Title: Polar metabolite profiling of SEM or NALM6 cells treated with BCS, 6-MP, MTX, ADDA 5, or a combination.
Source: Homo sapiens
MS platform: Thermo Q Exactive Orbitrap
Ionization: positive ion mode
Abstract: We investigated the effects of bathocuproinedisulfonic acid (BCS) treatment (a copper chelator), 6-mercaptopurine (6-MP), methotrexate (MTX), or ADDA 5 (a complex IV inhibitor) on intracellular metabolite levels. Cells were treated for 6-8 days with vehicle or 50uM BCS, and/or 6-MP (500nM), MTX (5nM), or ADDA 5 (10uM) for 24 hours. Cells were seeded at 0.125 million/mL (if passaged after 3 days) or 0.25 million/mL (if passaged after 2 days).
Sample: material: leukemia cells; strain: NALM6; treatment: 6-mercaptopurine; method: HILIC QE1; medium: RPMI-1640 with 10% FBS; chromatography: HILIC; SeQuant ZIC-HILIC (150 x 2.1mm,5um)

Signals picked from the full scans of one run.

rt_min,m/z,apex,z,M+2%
9.93,247.092,3.9e5,-,-
9.93,258.109,3.7e5,-,-
9.93,72.068,3.7e5,-,-
9.93,116.070,3.6e5,-,-
9.93,203.102,3.2e5,-,-
9.93,329.061,2.4e5,-,-
9.93,201.087,2.4e5,-,-
9.93,484.129,2.3e5,-,-
9.93,259.092,1.9e5,-,-
9.93,215.102,1.6e5,-,-
9.93,219.097,1.5e5,-,-
9.93,343.113,1.4e5,-,-
9.93,289.055,1.4e5,-,-
9.93,173.092,1.3e5,-,-
9.93,132.076,1.2e5,-,-
9.93,159.076,1.2e5,-,-
9.93,361.123,1.1e5,-,-
9.93,415.097,1.1e5,-,-
9.93,143.081,1.0e5,-,-
9.93,228.050,1.0e5,-,-
9.93,117.066,6.9e4,-,-
9.93,157.097,6.5e4,-,-
9.93,176.139,6.4e4,-,-
9.93,225.086,6.1e4,-,-
9.93,376.134,6.1e4,-,-
9.93,227.066,5.4e4,-,-
9.93,323.108,4.8e4,-,-
9.93,393.113,3.8e4,-,-
9.96,597.999,4.1e5,1,17
9.96,362.069,2.3e5,-,-
9.96,377.082,9.9e4,-,-
9.96,298.096,5.1e4,-,-
9.96,226.121,4.9e4,-,-
9.96,227.102,4.8e4,-,-
9.96,152.047,4.5e4,-,-
9.96,286.139,4.5e4,-,-
10.01,503.230,6.1e4,-,-
10.01,85.076,5.9e4,-,-
10.01,525.280,5.4e4,-,-
10.01,497.124,5.1e4,-,-
10.01,346.076,4.8e4,-,-
10.01,199.144,3.9e4,-,-
10.04,322.076,5.2e5,1,-
10.04,124.050,1.9e5,-,-
10.04,73.076,1.1e5,-,-
10.04,221.055,6.7e4,-,-
10.04,198.148,6.7e4,-,-
10.04,354.227,6.3e4,-,-
10.04,411.124,6.2e4,-,-
10.04,301.066,4.2e4,-,-
10.07,313.066,6.8e5,1,-
10.07,389.080,4.6e5,1,-
10.07,349.087,3.9e5,1,-
10.07,331.076,3.8e5,-,-
10.07,346.087,2.1e5,-,-
10.07,318.092,2.0e5,-,-
10.07,363.055,1.1e5,-,-
10.07,376.098,9.8e4,-,-
10.07,358.123,8.7e4,-,-
10.07,203.061,7.4e4,-,-
10.07,358.097,7.4e4,-,-
10.07,289.066,7.3e4,-,-
10.07,307.076,6.4e4,-,-
10.07,173.055,6.4e4,-,-
10.07,222.060,6.2e4,-,-
10.07,403.097,5.4e4,-,-
10.07,216.050,5.3e4,-,-
10.07,170.044,5.2e4,-,-
10.07,170.117,5.0e4,-,-
10.07,128.070,4.0e4,-,-
10.09,304.066,4.9e5,1,-
10.09,261.071,4.7e5,-,-
10.09,336.103,1.6e5,-,-
10.12,224.076,1.3e5,-,-
10.12,288.082,6.3e4,-,-
10.15,274.055,1.7e5,-,-
10.15,310.076,1.3e5,-,-
10.15,243.061,6.2e4,-,-
10.15,315.081,4.9e4,-,-
10.18,391.097,5.4e5,1,-
10.18,403.118,1.7e5,1,-
10.18,330.045,1.2e5,-,-
10.18,419.112,1.0e5,-,-
10.18,241.066,7.7e4,-,-
10.18,286.055,6.3e4,-,-
10.18,356.167,4.9e4,-,-
10.20,737.993,4.8e5,1,23
10.20,442.062,3.9e5,-,-
10.20,589.043,3.5e5,-,-
10.20,333.092,3.4e5,-,-
10.20,308.097,3.3e5,-,-
10.20,191.066,3.1e5,-,-
10.20,334.076,2.8e5,-,-
10.20,476.033,2.6e5,-,-
10.20,277.066,2.5e5,-,-
10.20,231.010,2.3e5,-,-
10.20,589.009,2.2e5,1,-
10.20,437.091,2.0e5,-,-
10.20,317.061,2.0e5,-,-
10.20,252.992,1.8e5,-,-
10.20,282.081,1.5e5,-,-
10.20,567.061,1.4e5,-,-
10.20,561.921,1.4e5,-,-
10.20,426.991,1.4e5,-,-
10.20,366.102,1.3e5,-,-
10.20,267.083,1.2e5,-,-
10.20,316.065,1.2e5,-,-
10.20,252.071,1.2e5,-,-
10.20,458.022,1.2e5,-,-
10.20,200.040,1.2e5,-,-
10.20,424.108,1.1e5,-,-
10.20,479.113,1.0e5,-,-
10.20,292.066,9.0e4,-,-
10.20,461.103,8.4e4,-,-
10.20,97.028,7.9e4,-,-
10.20,447.018,7.7e4,-,-
10.20,445.977,7.5e4,-,-
10.20,364.086,7.3e4,-,-
10.20,381.170,6.9e4,-,-
10.20,176.055,6.6e4,-,-
10.20,441.066,6.6e4,-,-
10.20,279.082,6.3e4,-,-
10.20,281.098,6.2e4,-,-
10.20,330.336,6.1e4,-,-
10.20,175.071,6.0e4,-,-
10.20,348.092,5.9e4,-,-
10.20,116.107,5.9e4,-,-
10.20,408.113,5.7e4,-,-
10.20,350.119,5.7e4,-,-
10.20,452.245,5.1e4,-,-
10.20,392.129,5.0e4,-,-
10.20,338.090,5.0e4,-,-
10.20,227.066,4.9e4,-,-
10.20,123.100,4.8e4,-,-
10.23,124.091,6.9e5,-,-
10.23,291.129,4.2e5,-,-
10.23,165.051,2.0e5,-,-
10.23,226.055,1.3e5,-,-
10.23,139.086,7.3e4,-,-
10.23,172.141,5.7e4,-,-
10.23,190.107,5.5e4,-,-
10.23,255.100,5.2e4,-,-
10.23,522.251,4.6e4,-,-
10.23,237.163,3.9e4,-,-
10.28,530.972,2.8e5,-,-
10.28,531.969,1.7e5,-,-
10.31,344.108,1.3e5,-,-
10.34,81.045,3.0e5,-,-
10.34,140.082,2.4e5,-,-
10.34,123.079,1.7e5,-,-
10.34,572.996,1.4e5,-,-
10.34,139.074,1.2e5,-,-
10.34,124.101,9.8e4,-,-
10.34,99.068,5.6e4,-,-
10.36,124.082,7.3e5,-,-
10.36,428.036,6.1e5,-,-
10.36,335.071,3.2e5,-,-
10.36,746.097,1.2e5,-,-
10.36,272.076,7.5e4,-,-
10.36,311.053,7.1e4,-,-
10.36,174.076,6.3e4,-,-
10.36,403.145,6.0e4,-,-
10.36,469.129,5.8e4,-,-
10.36,450.017,5.6e4,-,-
10.36,120.102,5.4e4,-,-
10.36,284.098,4.9e4,-,-
10.36,276.195,4.6e4,-,-
10.39,125.092,9.5e4,-,-
10.39,118.065,5.5e4,-,-
10.42,124.051,2.0e5,-,-
10.42,441.078,1.4e5,-,-
10.42,124.095,1.4e5,-,-
10.42,124.098,8.7e4,-,-
10.42,355.097,7.9e4,-,-
10.42,382.108,6.8e4,-,-
10.42,133.060,5.7e4,-,-
10.42,182.044,4.8e4,-,-
10.45,72.068,3.2e5,-,-
10.45,359.069,1.6e5,-,-
10.45,251.087,1.6e5,-,-
10.45,391.043,1.5e5,-,-
10.45,131.118,8.2e4,-,-
10.45,394.108,7.6e4,-,-
10.45,164.055,7.2e4,-,-
10.45,168.029,6.6e4,-,-
10.45,393.290,5.1e4,-,-
10.47,362.118,2.0e5,-,-
10.50,124.106,7.1e4,-,-
10.53,247.055,5.2e5,-,-
10.53,189.196,6.0e4,-,-
10.53,185.164,4.9e4,-,-
10.53,356.081,4.8e4,-,-
10.55,375.114,5.4e5,1,-
10.55,352.087,1.8e5,-,-
10.55,370.097,1.3e5,-,-
10.55,207.061,1.2e5,-,-
10.55,365.068,1.2e5,-,-
10.55,360.113,1.1e5,-,-
10.55,470.113,1.1e5,-,-
10.55,180.044,8.4e4,-,-
10.55,449.103,8.3e4,-,-
10.55,334.087,7.8e4,-,-
10.55,379.097,6.9e4,-,-
10.55,307.065,6.8e4,-,-
10.55,387.064,6.5e4,-,-
10.55,163.071,6.2e4,-,-
10.55,433.108,5.7e4,-,-
10.55,164.034,5.7e4,-,-
10.55,462.086,5.3e4,-,-
10.55,280.113,5.2e4,-,-
10.58,495.108,6.9e4,-,-
10.58,342.081,5.8e4,-,-
10.58,265.066,5.6e4,-,-
10.58,205.081,5.4e4,-,-
10.58,249.071,5.2e4,-,-
10.58,376.098,5.1e4,-,-
10.61,513.119,8.1e4,-,-
10.61,229.199,4.9e4,-,-
10.64,361.087,1.3e5,-,-
10.64,384.076,6.9e4,-,-
10.64,206.055,5.7e4,-,-
10.64,439.223,5.6e4,-,-
10.64,203.102,5.6e4,-,-
10.64,239.011,5.2e4,-,-
10.64,237.195,4.9e4,-,-
10.66,451.119,3.4e5,-,-
10.66,277.102,2.9e5,-,-
10.66,181.008,2.1e5,-,-
10.66,189.050,1.6e5,-,-
10.66,126.087,1.1e5,-,-
10.66,388.048,7.2e4,-,-
10.66,129.065,6.9e4,-,-
10.66,305.140,5.7e4,-,-
10.66,406.097,5.3e4,-,-
10.66,170.044,5.2e4,-,-
10.66,227.066,4.7e4,-,-
10.66,312.126,4.4e4,-,-
10.66,260.185,4.4e4,-,-
10.66,330.029,4.0e4,-,-
10.66,186.196,3.9e4,-,-
10.69,229.045,4.6e5,-,-
10.69,206.113,3.7e5,-,-
10.69,178.108,2.2e5,-,-
10.69,230.027,2.1e5,-,-
10.69,126.093,2.1e5,-,-
10.69,251.027,8.7e4,-,-
10.69,305.097,7.8e4,-,-
10.69,246.000,5.3e4,-,-
10.69,254.120,5.0e4,-,-
10.69,112.075,4.9e4,-,-
10.69,467.113,4.0e4,-,-
10.69,170.081,3.8e4,-,-
10.72,124.072,6.8e4,-,-
10.72,176.139,6.2e4,-,-
10.72,152.081,4.8e4,-,-
10.72,480.097,4.7e4,-,-
10.72,241.081,4.0e4,-,-
10.74,242.641,2.1e5,2,-
10.77,416.081,5.3e4,-,-
10.77,142.122,5.2e4,-,-
10.77,410.092,4.8e4,-,-
10.77,525.279,4.6e4,-,-
10.77,118.065,4.3e4,-,-
10.80,347.071,5.9e5,-,-
10.80,346.087,5.3e5,-,-
10.80,155.081,3.3e5,-,-
10.80,216.050,3.2e5,-,-
10.80,360.053,7.9e4,-,-
10.80,484.275,7.8e4,-,-
10.80,444.078,7.3e4,-,-
10.80,434.092,7.0e4,-,-
10.80,268.065,6.8e4,-,-
10.80,275.050,5.8e4,-,-
10.80,599.001,5.7e4,-,-
10.80,162.039,5.4e4,-,-
10.80,507.259,5.0e4,-,-
10.80,338.119,4.8e4,-,-
10.80,415.008,4.3e4,-,-
10.83,365.082,5.8e5,-,-
10.83,537.037,3.6e5,1,-
10.83,260.039,1.7e5,-,-
10.83,383.092,1.2e5,-,-
10.83,206.077,9.7e4,-,-
10.83,443.094,9.5e4,-,-
10.83,618.072,8.5e4,-,-
10.83,469.129,8.3e4,-,-
10.83,452.102,7.6e4,-,-
10.83,289.066,7.0e4,-,-
10.83,183.040,6.5e4,-,-
10.83,404.024,6.4e4,-,-
10.83,475.082,6.0e4,-,-
10.83,452.245,6.0e4,-,-
10.83,474.084,5.5e4,-,-
10.83,356.167,4.9e4,-,-
10.83,172.108,4.6e4,-,-
10.83,229.081,3.8e4,-,-
10.88,209.055,5.5e4,-,-
10.91,314.107,2.0e5,-,-
10.91,446.093,1.7e5,-,-
10.91,377.082,1.6e5,-,-
10.91,319.076,1.6e5,-,-
10.91,366.085,9.6e4,-,-
10.91,274.139,6.5e4,-,-
10.91,344.108,6.5e4,-,-
10.93,225.071,3.4e5,-,-
10.93,208.045,3.1e5,-,-
10.93,597.999,2.4e5,-,-
10.93,228.975,2.3e5,-,-
10.93,158.986,2.2e5,-,-
10.93,240.050,1.9e5,-,-
10.93,165.050,1.9e5,-,-
10.93,139.987,1.6e5,-,-
10.93,231.060,1.5e5,-,-
10.93,338.071,1.4e5,-,-
10.93,82.014,1.1e5,-,-
10.93,443.051,9.5e4,-,-
10.93,254.061,8.8e4,-,-
10.93,200.040,8.8e4,-,-
10.93,230.970,8.3e4,-,-
10.93,315.066,8.2e4,-,-
10.93,302.098,8.1e4,-,-
10.93,200.012,7.4e4,-,-
10.93,349.017,7.3e4,-,-
10.93,271.997,7.3e4,-,-
10.93,122.071,7.0e4,-,-
10.93,89.071,7.0e4,-,-
10.93,211.018,6.5e4,-,-
10.93,323.045,6.4e4,-,-
10.93,115.964,6.1e4,-,-
10.93,161.082,6.0e4,-,-
10.93,179.045,5.8e4,-,-
10.93,336.103,5.6e4,-,-
10.93,274.040,5.5e4,-,-
10.93,84.063,4.9e4,-,-
10.93,261.071,4.7e4,-,-
10.93,98.096,4.4e4,-,-
10.93,537.190,4.4e4,-,-
10.96,85.039,5.9e5,-,-
10.96,156.990,5.4e5,-,-
10.96,190.034,4.7e5,-,-
10.96,111.066,3.7e5,-,-
10.96,154.990,3.5e5,-,-
10.96,72.068,3.1e5,-,-
10.96,236.051,2.8e5,-,-
10.96,199.014,2.7e5,-,-
10.96,213.035,2.5e5,-,-
10.96,172.024,2.0e5,-,-
10.96,270.001,2.0e5,-,-
10.96,182.077,1.9e5,-,-
10.96,149.082,1.9e5,-,-
10.96,147.028,1.9e5,-,-
10.96,157.988,1.8e5,-,-
10.96,198.017,1.7e5,-,-
10.96,244.044,1.7e5,-,-
10.96,169.977,1.3e5,-,-
10.96,165.067,1.3e5,-,-
10.96,181.014,1.1e5,-,-
10.96,197.022,9.9e4,-,-
10.96,84.055,7.4e4,-,-
10.96,141.983,7.0e4,-,-
10.96,248.059,5.9e4,-,-
10.96,194.029,5.9e4,-,-
10.96,135.055,5.8e4,-,-
10.96,255.977,5.6e4,-,-
10.96,197.001,5.2e4,-,-
10.96,144.029,5.1e4,-,-
10.96,133.079,5.1e4,-,-
10.96,355.097,4.9e4,-,-
10.96,203.102,4.7e4,-,-
10.96,140.070,4.5e4,-,-
11.01,163.058,4.6e4,-,-
11.01,128.070,4.4e4,-,-
11.04,195.025,6.3e5,1,-
11.04,141.051,1.6e5,-,-
11.04,196.016,1.2e5,-,-
11.04,125.037,1.2e5,-,-
11.04,229.973,1.1e5,-,-
11.04,386.080,1.1e5,-,-
11.04,112.095,7.3e4,-,-
11.04,110.071,7.2e4,-,-
11.04,221.055,6.0e4,-,-
11.04,212.164,5.2e4,-,-
11.04,122.060,4.7e4,-,-
11.04,278.120,4.0e4,-,-
11.07,706.366,5.8e4,-,-
11.07,113.963,5.5e4,-,-
11.10,247.055,5.9e5,-,-
11.10,124.094,2.5e5,-,-
11.10,119.085,1.8e5,-,-
11.10,124.070,7.1e4,-,-
11.10,100.039,6.1e4,-,-
11.10,165.029,6.1e4,-,-
11.10,179.027,4.7e4,-,-
11.10,87.055,3.6e4,-,-
11.12,226.974,1.4e5,-,-
11.12,265.066,1.2e5,-,-
11.12,174.997,9.8e4,-,-
11.12,618.197,7.9e4,-,-
11.12,99.068,6.6e4,-,-
11.12,157.080,5.4e4,-,-
